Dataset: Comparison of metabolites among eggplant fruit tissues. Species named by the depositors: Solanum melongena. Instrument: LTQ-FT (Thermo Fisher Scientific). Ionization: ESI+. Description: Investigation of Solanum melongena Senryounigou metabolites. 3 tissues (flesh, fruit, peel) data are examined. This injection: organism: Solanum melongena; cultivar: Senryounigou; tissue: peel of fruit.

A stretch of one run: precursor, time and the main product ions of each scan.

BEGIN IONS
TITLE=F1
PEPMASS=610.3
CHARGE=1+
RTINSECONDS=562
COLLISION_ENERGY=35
397.3 100
448.3 90
398.3 26
449.3 25
577.4 22
365.3 14
436.2 13
195.2 12
368.3 9
578.3 8
236.2 8
366.3 5
450.2 4
399.4 3
END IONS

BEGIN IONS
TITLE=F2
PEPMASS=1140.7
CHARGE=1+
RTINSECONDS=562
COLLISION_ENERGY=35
1081.6 100
1082.6 48
1121.7 34
1122.7 25
1083.7 16
1123.7 12
1010.6 6
1084.7 5
1124.6 3
END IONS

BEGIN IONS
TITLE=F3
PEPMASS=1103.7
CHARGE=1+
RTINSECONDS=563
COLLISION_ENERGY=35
665.4 100
666.4 43
1043.5 29
1044.4 16
647.2 14
1084.8 13
1083.6 12
892.5 12
485.4 11
1045.6 9
607.5 9
648.1 7
504.1 7
486.3 7
END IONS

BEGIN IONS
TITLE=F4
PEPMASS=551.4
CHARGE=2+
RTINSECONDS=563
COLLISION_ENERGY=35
778.3 100
324.3 82
779.4 42
988.5 21
438.5 14
989.5 12
859.5 11
211.2 10
861.7 10
780.4 8
860.5 8
325.4 7
752.5 7
536.1 7
END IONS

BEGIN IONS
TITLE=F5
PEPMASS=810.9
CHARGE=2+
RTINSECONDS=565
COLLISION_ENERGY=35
736.6 100
680.1 66
737.4 20
788.1 18
1164.6 18
722.7 17
665.9 15
681.2 12
1165.6 11
1221.6 11
1065.5 9
666.7 8
789.1 7
727.7 7
END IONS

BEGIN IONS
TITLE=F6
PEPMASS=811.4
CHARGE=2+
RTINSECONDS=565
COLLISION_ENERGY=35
737.2 100
736.4 96
680.1 85
1164.5 31
1165.7 21
681.1 21
722.4 19
666.2 18
787.9 18
788.6 14
1221.6 13
1065.6 11
793.2 9
667.1 8
END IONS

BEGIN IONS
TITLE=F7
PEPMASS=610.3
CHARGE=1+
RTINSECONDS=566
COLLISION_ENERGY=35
448.3 100
397.3 91
449.3 28
577.3 24
398.3 23
195.1 16
436.2 12
365.2 12
368.4 10
236.3 8
578.3 8
396.2 5
366.4 4
196.1 3
END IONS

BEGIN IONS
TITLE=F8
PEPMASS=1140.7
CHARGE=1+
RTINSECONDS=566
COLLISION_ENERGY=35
1081.6 100
1082.7 49
1121.7 38
1122.7 26
1083.7 20
1123.5 9
1084.7 7
1011.6 5
1010.6 4
1111.7 3
END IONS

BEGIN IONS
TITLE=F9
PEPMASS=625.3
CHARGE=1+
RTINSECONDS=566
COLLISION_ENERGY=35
607.3 100
608.4 41
413.2 36
414.3 11
395.3 9
381.2 8
411.2 4
195.2 4
593.8 4
594.4 3
END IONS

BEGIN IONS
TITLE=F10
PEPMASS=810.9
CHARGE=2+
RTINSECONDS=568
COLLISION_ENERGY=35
736.6 100
680.1 55
788.2 20
722.6 18
666.1 17
1164.6 15
681.0 12
737.5 11
1165.6 10
1221.7 9
1065.5 7
728.2 7
793.2 6
1222.7 6
END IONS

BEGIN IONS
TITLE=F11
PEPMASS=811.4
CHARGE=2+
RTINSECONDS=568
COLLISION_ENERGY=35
680.1 100
737.1 97
736.4 96
722.6 29
1164.6 29
788.3 28
666.1 27
681.1 24
1165.6 21
793.1 13
1065.4 13
727.7 11
1221.6 10
667.0 10
END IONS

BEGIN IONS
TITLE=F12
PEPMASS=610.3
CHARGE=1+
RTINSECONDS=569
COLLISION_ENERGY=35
448.2 100
397.2 95
398.3 25
449.2 24
577.3 23
195.1 17
368.2 11
436.2 10
365.4 9
236.3 9
578.3 8
399.4 4
450.3 4
592.3 4
END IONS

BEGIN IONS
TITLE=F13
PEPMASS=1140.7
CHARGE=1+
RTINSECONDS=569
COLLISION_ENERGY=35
1081.6 100
1082.7 61
1121.7 33
1122.8 22
1083.6 20
1010.6 5
1123.8 5
1084.8 5
914.6 4
1112.6 3
1124.7 3
END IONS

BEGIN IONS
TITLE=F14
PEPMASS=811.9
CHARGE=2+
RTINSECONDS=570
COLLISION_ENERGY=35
736.6 100
680.6 30
679.8 26
737.5 25
788.1 17
1164.6 17
722.7 13
1165.6 11
665.9 10
1065.6 9
666.6 7
1221.6 7
793.7 5
1222.6 5
END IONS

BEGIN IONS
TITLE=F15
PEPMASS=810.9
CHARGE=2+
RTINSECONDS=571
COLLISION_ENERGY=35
736.6 100
680.1 57
737.6 25
1164.6 22
666.2 21
722.6 18
788.1 14
681.0 12
1165.6 9
793.6 8
1221.6 8
1065.5 7
1222.6 7
1066.4 7
END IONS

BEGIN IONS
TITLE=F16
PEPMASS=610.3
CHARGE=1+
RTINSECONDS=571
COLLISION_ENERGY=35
397.3 100
448.3 95
577.3 25
398.3 25
449.3 25
436.2 18
195.1 15
365.3 12
368.4 11
578.3 8
236.1 8
366.3 4
592.3 4
450.3 4
END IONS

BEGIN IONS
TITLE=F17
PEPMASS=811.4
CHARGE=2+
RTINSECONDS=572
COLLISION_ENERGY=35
736.6 100
679.9 39
680.5 36
737.7 24
1164.6 23
788.2 18
666.1 18
1165.6 15
722.6 11
793.2 10
1221.6 10
1065.5 9
667.1 8
727.7 7
END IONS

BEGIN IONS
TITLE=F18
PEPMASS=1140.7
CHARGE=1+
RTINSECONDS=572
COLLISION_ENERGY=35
1081.7 100
1082.7 58
1121.7 43
1083.7 26
1122.7 23
1123.8 6
1010.6 6
1084.6 5
1053.7 4
END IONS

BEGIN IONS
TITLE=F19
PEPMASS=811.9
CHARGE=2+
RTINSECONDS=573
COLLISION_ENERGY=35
736.6 100
679.9 29
737.5 27
680.5 24
666.2 17
1164.6 16
722.7 14
787.9 12
788.5 11
1165.6 11
793.2 10
1221.6 7
727.8 6
1065.6 6
END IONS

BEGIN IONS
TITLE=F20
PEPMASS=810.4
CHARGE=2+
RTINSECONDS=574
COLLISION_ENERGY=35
736.4 100
680.1 85
737.1 62
1164.6 27
788.1 24
666.1 23
722.7 21
1165.5 18
1221.6 14
1065.6 13
793.3 12
680.9 12
1222.6 9
1066.6 9
END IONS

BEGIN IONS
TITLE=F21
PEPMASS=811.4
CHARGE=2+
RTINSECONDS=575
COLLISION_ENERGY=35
736.7 100
680.1 69
666.1 23
737.6 20
788.2 20
1164.5 20
681.1 13
1165.5 11
722.5 10
723.1 10
793.3 9
1065.5 8
1221.6 6
788.9 6
END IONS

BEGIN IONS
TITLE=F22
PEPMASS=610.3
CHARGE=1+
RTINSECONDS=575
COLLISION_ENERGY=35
448.2 100
397.2 98
398.4 24
577.3 23
449.3 23
195.2 18
436.2 15
368.3 10
578.3 9
236.2 9
365.4 7
434.3 6
366.4 5
174.2 4
END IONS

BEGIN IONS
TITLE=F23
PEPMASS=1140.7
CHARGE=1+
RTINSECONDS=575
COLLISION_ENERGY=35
1081.7 100
1082.7 55
1121.6 48
1083.7 24
1122.7 24
1010.7 7
1084.8 6
1123.8 5
1081.0 4
1011.6 4
880.6 3
END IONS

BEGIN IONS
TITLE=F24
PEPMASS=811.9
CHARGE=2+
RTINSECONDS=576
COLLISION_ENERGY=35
680.1 100
736.3 85
737.0 69
737.6 36
666.2 30
1164.6 28
722.6 24
788.1 23
1165.6 17
681.0 16
793.6 15
1221.6 10
727.8 10
1065.5 10
END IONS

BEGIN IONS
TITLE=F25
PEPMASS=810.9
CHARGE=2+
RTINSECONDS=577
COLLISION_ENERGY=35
736.3 100
737.1 89
680.1 89
666.1 26
788.2 23
1164.6 23
1165.7 22
723.1 16
722.4 14
681.1 14
1065.5 11
727.8 9
1221.6 9
667.0 9
END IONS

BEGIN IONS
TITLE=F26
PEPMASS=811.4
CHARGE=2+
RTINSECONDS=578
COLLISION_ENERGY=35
736.6 100
680.1 52
1164.5 19
737.6 19
788.2 18
681.1 14
666.2 13
1165.7 13
722.4 12
1065.6 10
1221.7 8
727.5 7
1222.8 6
723.2 6
END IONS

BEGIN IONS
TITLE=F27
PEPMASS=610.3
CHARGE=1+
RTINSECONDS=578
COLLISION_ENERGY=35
397.2 100
448.2 85
398.2 29
449.3 22
577.3 22
195.2 15
436.2 11
236.2 10
365.3 9
578.3 9
368.4 8
366.4 6
395.3 4
450.3 4
END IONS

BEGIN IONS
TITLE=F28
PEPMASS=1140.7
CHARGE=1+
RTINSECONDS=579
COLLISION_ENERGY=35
1081.6 100
1082.6 56
1121.6 34
1083.8 30
1122.6 30
1123.8 10
1010.7 3
1084.7 3
END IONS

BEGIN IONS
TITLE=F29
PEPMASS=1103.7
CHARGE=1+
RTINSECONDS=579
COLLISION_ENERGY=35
665.3 100
666.3 38
1043.5 32
1044.5 26
485.4 20
1083.6 19
486.4 18
647.3 17
892.5 14
1084.7 12
667.4 9
339.4 9
648.4 8
607.4 8
END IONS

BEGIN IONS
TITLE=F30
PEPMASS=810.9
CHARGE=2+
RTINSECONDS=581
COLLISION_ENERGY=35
680.1 100
737.1 95
736.4 89
666.2 33
1164.6 31
788.1 28
681.2 27
722.4 22
1165.6 15
723.1 14
1221.6 13
1222.7 12
1065.6 11
994.5 9
END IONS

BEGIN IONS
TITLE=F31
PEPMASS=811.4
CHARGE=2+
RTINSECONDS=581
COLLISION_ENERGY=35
736.6 100
679.9 35
680.6 30
737.6 21
1164.6 18
722.7 15
666.1 14
1165.5 11
788.6 10
1065.6 8
788.0 7
1221.6 7
666.9 6
1066.5 5
END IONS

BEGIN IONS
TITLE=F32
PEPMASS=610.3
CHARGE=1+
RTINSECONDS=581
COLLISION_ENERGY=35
397.2 100
448.3 88
449.3 25
577.3 23
398.3 23
436.3 16
195.1 14
365.3 14
236.2 10
578.3 9
368.2 8
366.2 5
369.2 4
592.4 3
END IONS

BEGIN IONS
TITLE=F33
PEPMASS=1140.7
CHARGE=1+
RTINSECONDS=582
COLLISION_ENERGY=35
1081.6 100
1082.7 69
1121.7 44
1122.7 29
1083.6 20
1123.7 11
1084.7 9
1010.7 5
914.6 3
1011.7 3
END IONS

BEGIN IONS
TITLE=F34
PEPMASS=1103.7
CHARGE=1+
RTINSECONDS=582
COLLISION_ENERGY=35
665.3 100
1043.5 37
666.4 36
1083.6 26
647.4 23
485.4 15
892.5 13
1084.7 13
1044.5 13
486.2 10
607.3 8
608.4 8
667.4 6
648.5 6
END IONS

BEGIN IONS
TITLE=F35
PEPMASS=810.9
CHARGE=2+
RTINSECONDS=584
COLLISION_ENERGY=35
737.1 100
680.1 95
736.4 93
1164.6 30
666.1 30
788.1 27
722.5 27
1165.5 19
1065.5 18
681.0 17
1221.6 13
793.2 12
727.7 10
994.4 8
END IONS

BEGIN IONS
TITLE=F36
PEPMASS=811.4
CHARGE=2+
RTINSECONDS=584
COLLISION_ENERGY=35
680.1 100
737.1 100
736.4 95
788.2 32
1164.7 29
666.1 28
681.1 20
1165.6 19
723.1 16
722.4 15
738.1 13
1065.5 13
1221.6 12
1222.6 12
END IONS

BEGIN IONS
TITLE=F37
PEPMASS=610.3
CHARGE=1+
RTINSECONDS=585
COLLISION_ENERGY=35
397.2 100
448.2 90
398.3 26
449.3 25
577.2 22
195.1 16
436.3 14
365.3 13
578.3 10
368.2 9
366.3 7
236.2 7
399.4 4
224.2 4
END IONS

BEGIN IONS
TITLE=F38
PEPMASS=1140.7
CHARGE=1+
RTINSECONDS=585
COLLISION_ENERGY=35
1081.6 100
1082.7 58
1121.7 39
1122.7 25
1083.7 22
1123.7 11
1084.8 7
1010.7 4
1054.8 4
1111.8 3
END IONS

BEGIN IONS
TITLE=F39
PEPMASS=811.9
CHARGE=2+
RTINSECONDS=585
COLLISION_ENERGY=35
736.7 100
680.1 55
737.6 21
788.2 20
1164.6 19
722.7 15
681.1 15
666.1 15
1165.7 12
793.6 9
1065.5 8
1221.6 7
1222.6 5
1066.5 5
END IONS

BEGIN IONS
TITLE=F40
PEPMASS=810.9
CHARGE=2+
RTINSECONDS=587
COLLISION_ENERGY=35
737.1 100
736.3 91
680.1 87
1164.6 32
788.1 30
681.1 24
666.0 23
1165.5 16
1221.6 16
727.7 14
1065.4 12
1222.7 12
793.2 12
723.0 12
END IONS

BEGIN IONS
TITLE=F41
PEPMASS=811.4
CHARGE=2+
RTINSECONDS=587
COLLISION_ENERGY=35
737.1 100
736.4 97
680.1 89
1164.6 36
666.1 30
788.2 25
1165.7 19
723.0 16
1065.5 15
681.0 15
738.0 14
1222.6 11
994.5 10
727.7 10
END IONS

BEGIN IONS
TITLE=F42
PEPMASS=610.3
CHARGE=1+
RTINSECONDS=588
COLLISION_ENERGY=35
397.3 100
448.3 92
577.4 25
398.2 23
449.2 22
195.1 15
436.2 14
368.4 10
365.2 9
236.2 8
578.4 7
366.3 6
450.3 4
399.3 3
END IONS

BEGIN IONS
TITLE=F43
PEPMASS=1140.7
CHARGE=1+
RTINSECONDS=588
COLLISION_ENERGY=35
1081.6 100
1082.7 59
1121.7 44
1122.7 30
1083.8 19
1010.5 7
1123.7 6
1084.7 6
1111.8 4
END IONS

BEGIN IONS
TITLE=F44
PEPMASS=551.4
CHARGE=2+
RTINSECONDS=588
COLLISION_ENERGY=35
778.3 100
324.3 91
779.4 71
325.3 29
988.6 27
438.4 20
495.3 16
989.4 15
485.9 12
696.0 10
632.5 9
536.2 9
940.6 9
780.5 8
END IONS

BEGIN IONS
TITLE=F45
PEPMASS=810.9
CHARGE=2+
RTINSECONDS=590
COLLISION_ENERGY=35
736.6 100
680.1 57
737.6 22
1164.6 21
788.1 16
722.6 13
665.9 11
1165.6 11
1221.7 10
666.6 10
1065.7 8
789.0 6
680.9 6
727.7 6
END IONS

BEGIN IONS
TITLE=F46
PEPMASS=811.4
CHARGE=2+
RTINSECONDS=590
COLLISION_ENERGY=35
736.7 100
680.1 62
737.6 21
666.0 21
1164.7 18
788.6 13
1165.6 9
680.9 9
787.9 9
723.1 7
793.1 7
1221.5 7
727.9 7
1065.4 7
END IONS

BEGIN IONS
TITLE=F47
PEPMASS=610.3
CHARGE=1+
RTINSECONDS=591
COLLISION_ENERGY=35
397.3 100
448.2 94
398.3 30
577.3 27
449.3 23
436.1 19
195.1 15
368.3 10
365.3 10
236.2 9
578.4 8
396.5 7
592.3 5
395.3 5
END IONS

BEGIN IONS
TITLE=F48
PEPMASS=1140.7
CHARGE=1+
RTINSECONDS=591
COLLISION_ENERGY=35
1081.7 100
1082.7 59
1121.7 31
1083.7 21
1122.7 11
1010.8 10
1123.6 7
1124.8 7
1053.8 6
1038.8 5
1084.7 4
END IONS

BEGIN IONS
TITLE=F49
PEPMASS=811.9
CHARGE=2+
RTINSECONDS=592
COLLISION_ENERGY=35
736.6 100
680.1 52
737.6 17
788.2 15
666.2 15
722.7 14
1164.6 11
1165.6 10
681.1 8
1065.5 8
793.5 8
1222.6 5
727.6 5
1066.6 4
END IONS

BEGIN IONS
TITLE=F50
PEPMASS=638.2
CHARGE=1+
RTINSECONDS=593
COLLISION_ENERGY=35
322.8 100
299.0 77
488.8 41
602.7 32
470.8 30
281.0 24
454.8 24
255.2 23
430.7 20
620.8 14
272.8 11
488.1 10
470.0 10
245.1 7
END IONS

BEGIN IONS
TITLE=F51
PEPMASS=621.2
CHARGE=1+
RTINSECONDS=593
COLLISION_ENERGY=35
454.7 100
429.0 88
299.1 88
322.8 76
255.2 68
586.7 58
409.2 56
308.4 42
384.9 35
602.7 34
489.0 28
280.9 27
440.9 24
269.3 22
END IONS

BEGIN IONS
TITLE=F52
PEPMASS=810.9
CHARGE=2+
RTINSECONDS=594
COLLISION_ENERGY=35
736.7 100
680.1 63
1164.6 27
722.7 21
737.6 21
666.1 16
681.0 16
788.2 15
1065.6 12
1165.6 12
1066.6 9
1221.5 8
793.5 6
727.8 5
END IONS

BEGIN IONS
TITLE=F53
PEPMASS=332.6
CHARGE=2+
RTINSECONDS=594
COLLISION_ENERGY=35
123.1 100
542.0 83
524.0 51
543.1 15
525.1 11
136.2 11
124.1 7
313.3 6
314.4 5
235.2 4
316.3 4
232.2 4
END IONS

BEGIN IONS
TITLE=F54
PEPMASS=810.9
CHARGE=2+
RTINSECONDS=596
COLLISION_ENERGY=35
736.6 100
680.1 55
666.1 20
737.5 16
722.6 16
788.2 15
1164.6 14
1165.6 12
1065.5 9
1221.6 9
681.1 9
793.3 6
1066.5 5
1222.7 5
END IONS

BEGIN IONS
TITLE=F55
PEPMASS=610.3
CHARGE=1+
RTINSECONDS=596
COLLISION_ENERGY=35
397.3 100
448.2 94
398.3 28
577.3 23
449.3 20
195.1 14
436.3 12
365.3 11
578.3 10
236.2 10
368.2 9
366.3 6
395.3 3
450.3 3
END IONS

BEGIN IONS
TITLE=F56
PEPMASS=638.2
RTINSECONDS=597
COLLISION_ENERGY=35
322.9 100
299.1 74
280.8 60
471.0 54
488.9 53
413.2 34
515.7 27
607.5 27
477.1 20
458.1 19
585.1 18
298.1 17
248.2 16
228.7 13
END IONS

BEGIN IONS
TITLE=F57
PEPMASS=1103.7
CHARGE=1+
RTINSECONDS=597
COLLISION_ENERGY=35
665.3 100
666.4 36
1043.5 33
1044.5 25
1083.7 22
647.4 20
1084.8 14
892.5 13
632.3 12
893.4 11
485.5 10
607.4 9
1045.8 8
486.5 7
END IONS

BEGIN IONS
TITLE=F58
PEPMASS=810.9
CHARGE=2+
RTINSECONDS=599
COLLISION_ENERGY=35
736.6 100
680.1 65
737.6 20
1164.6 18
722.6 16
1165.5 15
787.9 15
666.1 13
1065.5 11
1221.7 11
681.2 10
788.8 7
727.8 7
1166.6 6
END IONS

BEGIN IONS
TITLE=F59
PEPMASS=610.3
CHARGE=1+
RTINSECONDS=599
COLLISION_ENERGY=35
397.3 100
448.3 89
398.3 22
577.3 22
449.3 19
195.2 15
365.4 14
436.2 13
368.2 13
578.3 10
236.4 9
396.4 8
592.3 4
366.2 4
END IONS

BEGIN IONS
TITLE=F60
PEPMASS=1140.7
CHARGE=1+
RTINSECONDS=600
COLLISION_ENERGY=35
1081.6 100
1082.7 59
1121.6 41
1083.6 22
1122.6 21
1084.8 7
1123.7 6
1124.7 5
1053.6 5
1010.7 3
END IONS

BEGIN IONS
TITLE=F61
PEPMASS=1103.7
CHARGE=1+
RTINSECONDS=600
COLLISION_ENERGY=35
665.3 100
1043.5 21
666.5 20
1084.7 14
1083.7 13
647.4 13
1044.5 13
607.4 12
648.4 12
486.4 11
485.5 10
891.5 10
988.8 8
745.5 7
END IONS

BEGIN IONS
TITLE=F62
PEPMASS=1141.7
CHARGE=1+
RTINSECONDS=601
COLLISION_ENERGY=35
1081.6 100
1082.7 53
1121.6 38
1122.7 24
1083.6 22
1123.6 11
1084.7 5
1010.6 5
1053.8 3
1124.7 3
END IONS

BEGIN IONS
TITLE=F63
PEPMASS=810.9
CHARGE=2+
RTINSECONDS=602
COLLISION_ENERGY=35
736.6 100
680.1 66
666.1 22
737.5 21
1164.6 18
681.0 17
1165.6 11
788.0 10
788.7 10
722.4 10
1221.6 9
723.1 8
793.3 8
1065.5 7
END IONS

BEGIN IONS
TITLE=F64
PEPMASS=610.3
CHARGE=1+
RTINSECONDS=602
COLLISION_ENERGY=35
397.2 100
448.3 98
577.2 24
398.3 24
449.3 22
195.2 15
436.2 12
368.2 12
365.3 9
236.3 9
578.3 9
592.3 5
366.3 4
450.4 4
END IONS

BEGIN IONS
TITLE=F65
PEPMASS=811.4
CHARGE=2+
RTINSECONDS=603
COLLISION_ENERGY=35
736.6 100
680.1 67
737.6 22
722.8 19
1164.6 17
666.1 14
1165.6 12
681.2 11
787.9 9
788.5 8
1221.6 7
1065.5 7
793.0 7
1066.6 5
END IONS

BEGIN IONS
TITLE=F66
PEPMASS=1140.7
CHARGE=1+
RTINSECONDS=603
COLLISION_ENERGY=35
1081.6 100
1082.6 62
1121.7 44
1122.7 27
1083.6 24
1123.6 10
1084.6 6
1010.6 5
1053.8 4
1111.7 3
879.6 3
END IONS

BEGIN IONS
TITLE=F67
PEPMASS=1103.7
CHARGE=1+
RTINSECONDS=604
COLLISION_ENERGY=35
665.3 100
666.4 43
1043.5 38
647.5 24
1083.7 23
1044.6 19
667.4 16
485.4 14
892.4 13
607.3 11
339.2 10
1084.8 10
893.4 10
632.4 9
END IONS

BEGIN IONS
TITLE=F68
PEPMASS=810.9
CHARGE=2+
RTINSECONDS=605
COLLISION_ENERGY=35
736.6 100
680.5 36
679.8 34
737.7 28
1164.6 18
722.6 16
1165.7 14
788.6 14
666.5 10
665.8 9
787.9 9
1221.7 8
1065.6 8
793.3 8
END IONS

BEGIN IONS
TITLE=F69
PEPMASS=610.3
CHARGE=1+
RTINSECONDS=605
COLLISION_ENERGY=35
448.3 100
397.3 97
449.3 30
398.3 26
577.4 21
195.1 20
436.2 16
365.3 14
368.3 13
396.6 12
236.3 8
578.4 7
450.3 6
399.4 5
END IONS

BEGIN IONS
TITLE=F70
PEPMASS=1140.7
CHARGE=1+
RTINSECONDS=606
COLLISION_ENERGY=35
1081.6 100
1082.6 60
1121.7 36
1083.6 23
1122.7 22
1123.7 8
1084.7 7
1010.6 4
1053.7 4
879.6 4
1011.5 3
END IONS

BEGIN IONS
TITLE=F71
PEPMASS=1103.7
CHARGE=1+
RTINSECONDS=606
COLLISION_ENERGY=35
665.3 100
666.3 30
1043.5 23
1083.5 21
647.4 21
486.4 12
892.3 12
648.5 11
1084.6 10
485.4 10
1045.6 9
1044.4 9
667.4 9
632.3 8
END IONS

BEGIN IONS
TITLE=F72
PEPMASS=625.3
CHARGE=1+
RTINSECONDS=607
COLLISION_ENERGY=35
607.4 100
413.4 53
608.4 24
395.3 19
593.2 18
414.3 11
411.3 7
195.3 7
381.2 6
382.3 6
548.2 5
594.2 4
396.5 3
END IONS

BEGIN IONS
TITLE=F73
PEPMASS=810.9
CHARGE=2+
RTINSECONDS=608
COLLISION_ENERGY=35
736.7 100
680.1 54
1164.6 18
737.7 16
788.0 14
666.1 12
1165.6 11
681.1 10
722.4 9
1065.6 9
723.1 9
727.7 7
1221.5 6
1066.7 6
END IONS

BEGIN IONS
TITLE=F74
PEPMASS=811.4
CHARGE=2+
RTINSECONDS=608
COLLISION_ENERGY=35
680.1 100
737.1 98
736.4 94
788.3 35
1164.6 33
666.1 29
681.0 25
722.4 18
1065.5 17
1165.6 17
1221.7 16
793.2 12
994.6 11
723.2 10
END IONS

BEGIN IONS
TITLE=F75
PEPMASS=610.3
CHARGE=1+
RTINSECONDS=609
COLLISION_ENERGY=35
397.3 100
448.3 96
449.2 26
398.3 23
577.3 23
195.2 15
365.2 11
368.3 11
436.1 10
236.2 7
578.4 7
366.2 5
395.4 4
224.3 4
END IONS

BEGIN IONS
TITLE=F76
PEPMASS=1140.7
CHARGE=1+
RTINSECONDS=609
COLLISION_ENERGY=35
1081.6 100
1082.7 39
1121.7 34
1122.6 20
1083.6 17
1123.7 8
1084.7 5
1010.6 5
1053.5 4
1111.6 3
END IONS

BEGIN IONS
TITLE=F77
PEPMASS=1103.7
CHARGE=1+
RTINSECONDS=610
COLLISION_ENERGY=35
665.3 100
666.3 45
1043.4 32
1083.7 26
647.3 25
1044.6 25
607.4 14
667.4 13
486.4 13
892.5 13
1084.6 12
485.3 12
648.5 10
504.2 8
END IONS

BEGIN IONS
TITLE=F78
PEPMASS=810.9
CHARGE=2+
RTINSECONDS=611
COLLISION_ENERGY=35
737.1 100
736.4 85
680.1 80
788.2 27
1164.6 22
681.1 20
1165.5 18
1065.6 16
723.1 16
665.9 16
1221.6 15
666.5 14
722.4 14
793.3 11
END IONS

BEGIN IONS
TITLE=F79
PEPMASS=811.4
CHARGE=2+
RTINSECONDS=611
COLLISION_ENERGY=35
736.4 100
737.1 98
680.1 74
1164.6 31
788.1 28
666.1 23
722.6 23
1165.6 17
681.1 14
793.2 13
1065.5 13
1221.6 12
1222.7 9
727.7 9
END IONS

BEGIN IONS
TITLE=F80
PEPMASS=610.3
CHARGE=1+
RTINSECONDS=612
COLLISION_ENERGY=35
397.3 100
448.3 100
398.3 28
449.3 24
577.3 23
365.2 15
195.2 15
436.2 13
236.2 11
368.3 10
578.3 8
366.3 6
434.3 5
450.2 4
END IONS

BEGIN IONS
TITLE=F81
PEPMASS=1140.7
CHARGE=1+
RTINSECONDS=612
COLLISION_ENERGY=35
1081.6 100
1082.7 52
1121.7 38
1122.7 24
1083.6 22
1123.6 9
1084.6 6
1053.5 5
END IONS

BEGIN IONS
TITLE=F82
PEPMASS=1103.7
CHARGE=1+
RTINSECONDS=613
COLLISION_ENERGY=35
665.3 100
1043.5 38
666.4 28
1083.6 26
892.4 20
647.4 17
1044.5 14
485.3 14
486.4 12
1084.8 11
339.4 10
648.4 10
667.3 9
607.3 7
END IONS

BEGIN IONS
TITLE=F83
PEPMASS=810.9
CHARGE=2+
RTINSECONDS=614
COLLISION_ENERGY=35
736.6 100
680.5 34
679.8 32
1164.5 21
722.6 15
1165.5 11
666.7 10
788.6 10
737.4 10
665.8 9
793.2 7
787.9 7
1221.6 7
1065.5 7
END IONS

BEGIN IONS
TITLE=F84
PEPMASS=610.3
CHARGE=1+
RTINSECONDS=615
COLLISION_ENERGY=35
448.2 100
397.3 89
398.3 30
577.3 26
449.2 25
195.2 14
436.2 13
396.7 13
365.2 10
368.3 10
236.1 10
578.4 8
366.2 6
395.4 4
END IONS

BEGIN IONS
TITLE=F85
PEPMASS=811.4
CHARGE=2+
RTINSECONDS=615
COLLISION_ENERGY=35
736.4 100
737.2 100
680.1 84
1164.6 36
788.1 29
666.1 24
681.2 18
1165.6 18
1065.5 15
722.4 13
727.7 13
1221.6 13
723.1 12
793.6 10
END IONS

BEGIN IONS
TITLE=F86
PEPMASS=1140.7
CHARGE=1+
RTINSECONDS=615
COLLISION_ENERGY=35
1081.6 100
1082.7 51
1121.7 34
1122.7 19
1083.6 17
1084.6 7
1123.7 7
1124.8 3
END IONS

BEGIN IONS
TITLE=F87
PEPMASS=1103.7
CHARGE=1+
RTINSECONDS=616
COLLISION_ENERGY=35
665.4 100
1043.4 42
666.3 40
1083.7 25
647.4 23
1044.4 18
1084.8 14
485.3 13
892.5 12
648.6 9
486.5 9
607.4 6
893.4 6
667.5 6
END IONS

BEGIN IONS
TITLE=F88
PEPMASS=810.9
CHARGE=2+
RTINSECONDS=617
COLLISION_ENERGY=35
737.1 100
736.4 99
680.1 96
666.0 29
1164.6 29
722.6 22
788.1 19
681.1 19
1165.6 18
793.2 13
1065.6 12
1222.7 12
727.7 11
1221.7 10
END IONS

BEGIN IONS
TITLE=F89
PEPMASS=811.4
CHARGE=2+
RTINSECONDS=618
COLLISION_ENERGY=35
736.7 100
679.8 32
680.6 28
737.6 19
1164.5 16
722.6 13
1165.6 10
793.3 8
788.7 8
1221.6 8
665.8 8
787.9 7
1065.6 7
666.6 7
END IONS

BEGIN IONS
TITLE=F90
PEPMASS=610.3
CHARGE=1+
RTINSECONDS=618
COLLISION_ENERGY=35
448.3 100
397.3 91
398.3 24
577.4 22
449.3 20
195.2 16
365.2 13
368.3 11
436.2 10
236.1 9
578.4 7
450.3 4
366.2 4
399.3 4
END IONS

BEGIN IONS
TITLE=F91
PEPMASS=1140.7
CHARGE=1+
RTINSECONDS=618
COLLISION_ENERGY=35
1081.6 100
1082.6 56
1121.7 38
1122.6 22
1083.7 22
1084.8 7
1123.7 6
1053.7 5
1011.8 3
1124.6 3
1010.6 3
END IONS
